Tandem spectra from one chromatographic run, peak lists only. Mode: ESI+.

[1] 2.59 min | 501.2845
127.070 25
140.067 26
155.071 28
157.099 28
240.127 24
244.122 85
254.152 39
296.163 22
324.155 25
341.176 100
367.203 24
381.696 23
437.246 24
501.286 59

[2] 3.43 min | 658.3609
266.142 8
279.127 100
280.129 19
386.723 16
394.201 8
435.245 14
435.744 7
481.285 8
483.765 10
519.299 12
579.354 7
641.318 8
656.339 12
658.352 8

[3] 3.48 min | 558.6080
159.078 22
188.059 100
205.087 28
255.101 19
264.124 32
267.130 19
292.125 40
326.894 13
393.175 21
465.751 13
523.211 13
540.238 17
541.257 19
544.277 26

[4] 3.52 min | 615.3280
129.087 45
147.062 41
173.114 30
187.098 18
201.110 21
216.088 30
234.098 100
235.101 18
245.072 16
315.181 17
430.220 23
431.241 21
437.724 17
520.187 14

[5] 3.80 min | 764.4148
83.103 16
85.021 16
136.047 18
159.084 17
160.963 16
181.080 22
223.066 24
244.092 16
348.377 16
394.072 17
508.147 16
650.380 18
747.417 16
764.417 100

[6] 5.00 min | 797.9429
86.076 6
229.146 100
230.151 27
327.137 6
373.142 19
374.146 7
458.237 9
459.245 11
486.232 31
487.233 10
537.259 6
654.360 6
668.368 6
682.357 10

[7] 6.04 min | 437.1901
110.053 13
133.084 12
134.987 12
159.069 15
164.917 9
168.023 12
170.088 10
177.937 12
227.042 10
303.107 16
315.790 9
419.176 9
433.476 9
437.188 100

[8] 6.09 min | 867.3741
210.040 6
217.132 6
245.118 6
267.257 5
297.042 6
334.216 6
387.424 5
437.193 7
453.164 100
454.081 6
454.166 27
455.169 17
544.838 6
587.052 6

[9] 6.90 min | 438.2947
84.061 6
98.967 7
112.097 4
142.012 4
154.997 6
155.033 3
266.276 100
267.280 20
268.288 6
284.287 19
285.288 4
364.258 6
420.285 5
438.291 6

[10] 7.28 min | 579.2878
138.039 9
154.996 10
176.054 9
229.972 10
264.259 11
301.134 100
302.141 13
335.114 9
424.783 10
437.176 10
448.230 10
460.254 10
496.262 10
518.339 11

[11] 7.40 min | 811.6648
81.055 13
86.080 26
128.956 11
176.056 13
183.940 13
184.062 100
185.161 12
207.990 26
339.285 12
371.168 12
468.797 12
631.564 17
751.532 13
809.655 13

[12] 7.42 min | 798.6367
80.016 15
123.024 14
146.974 14
184.062 100
187.141 18
197.032 14
228.091 14
371.148 15
531.895 13
578.037 13
604.974 14
737.483 16
796.617 14
798.643 22

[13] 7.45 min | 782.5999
121.047 21
161.011 21
184.062 100
185.067 21
203.176 18
237.212 19
284.282 20
337.279 22
350.342 18
487.285 18
520.522 19
546.357 28
666.424 20
699.089 20

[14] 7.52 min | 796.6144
134.989 26
184.061 100
186.070 14
194.989 13
213.187 13
264.262 22
267.243 15
292.064 15
336.878 17
366.198 14
526.371 13
554.213 13
611.552 15
619.039 13

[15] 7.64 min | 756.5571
51.921 11
59.045 12
100.895 15
134.999 13
138.058 11
145.055 11
171.101 11
171.947 11
184.063 100
185.080 11
221.108 11
298.023 10
358.189 10
415.018 12

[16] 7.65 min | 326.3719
104.057 9
177.029 4
178.059 8
184.189 8
186.213 55
187.217 35
202.090 6
203.906 8
246.084 6
300.782 8
326.372 100

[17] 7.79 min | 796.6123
104.085 6
111.100 6
119.989 7
122.089 7
184.063 100
185.065 11
207.985 7
233.015 7
314.996 6
341.295 6
368.786 7
384.183 8
500.318 6
794.589 14

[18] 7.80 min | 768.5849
118.961 5
138.037 11
146.972 6
165.904 5
168.018 5
184.063 100
184.102 6
185.064 6
327.135 6
336.911 5
343.007 5
375.073 5
421.063 6
591.502 6

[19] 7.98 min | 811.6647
147.971 5
151.100 6
184.061 100
185.066 7
186.066 5
204.069 5
207.987 21
208.990 8
265.245 5
606.549 6
750.493 7
793.659 5
808.585 6
811.657 5

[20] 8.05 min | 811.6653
97.079 6
150.100 5
184.032 5
184.062 100
185.091 6
207.988 27
266.880 6
337.280 5
605.540 6
626.555 5
627.529 5
743.515 5
749.506 6
808.600 5

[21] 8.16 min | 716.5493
87.025 13
95.066 16
181.008 12
184.062 100
184.107 14
185.068 12
228.139 13
280.301 11
312.249 12
403.293 12
423.223 12
575.496 13
665.942 12
666.484 17

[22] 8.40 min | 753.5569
93.049 16
145.980 17
184.062 100
185.066 16
187.149 15
337.260 16
340.298 16
362.274 15
389.305 15
392.299 14
616.574 20
667.463 27
750.610 19
752.048 14

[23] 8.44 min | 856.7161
108.072 10
124.987 11
126.039 11
149.052 10
184.062 100
185.065 18
265.035 11
385.227 10
725.541 20
769.490 12
794.600 15
796.597 13
799.651 10
854.684 16

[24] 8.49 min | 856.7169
104.882 10
146.967 10
184.062 100
198.083 11
200.164 10
215.150 10
216.909 10
351.225 11
583.349 14
673.190 12
679.435 17
724.428 12
796.625 14
853.690 13

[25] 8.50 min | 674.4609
184.062 39
219.163 20
267.115 85
268.116 16
323.178 100
324.186 43
379.250 23
415.172 23
416.171 15
433.184 37
471.227 27
489.240 21
527.305 23
545.313 16

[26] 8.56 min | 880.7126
146.972 15
184.062 100
185.062 20
290.982 17
457.877 15
488.898 17
603.528 50
605.548 17
666.464 19
668.484 17
725.558 20
809.689 14
877.687 22
880.716 19

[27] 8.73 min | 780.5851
97.091 13
146.966 22
184.061 100
186.066 11
186.128 14
212.923 11
337.271 22
387.273 23
432.252 11
520.246 11
542.482 11
666.485 47
666.589 12
725.543 13

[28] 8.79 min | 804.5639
132.047 12
184.062 100
185.067 11
186.074 12
337.952 14
361.276 11
394.239 14
450.312 12
452.119 12
606.580 15
621.483 21
623.946 11
682.076 11
768.488 11

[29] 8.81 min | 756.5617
124.985 9
135.106 6
149.122 6
184.062 100
185.069 9
216.913 6
263.229 6
338.263 6
339.281 7
363.280 8
382.992 6
521.507 6
542.486 10
756.553 13

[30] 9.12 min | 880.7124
120.949 12
133.072 13
184.063 100
185.065 28
270.966 13
477.337 14
603.537 22
605.544 17
726.574 13
742.557 18
818.598 13
820.609 25
821.526 12
877.684 13

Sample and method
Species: Homo sapiens
Acquired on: maXis
Preparation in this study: Sputum thawed, extracted with ethyl acetate/methanol or ethanol, diluted in methanol with ampicillin standard; UPLC Kinetex C18 column, 0.1% formic acid water/acetonitrile gradient, Bruker maXis impact qTOF.
Method: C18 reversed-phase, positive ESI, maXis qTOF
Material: sputum
Title: Cross Sectional CF Sputum Samples
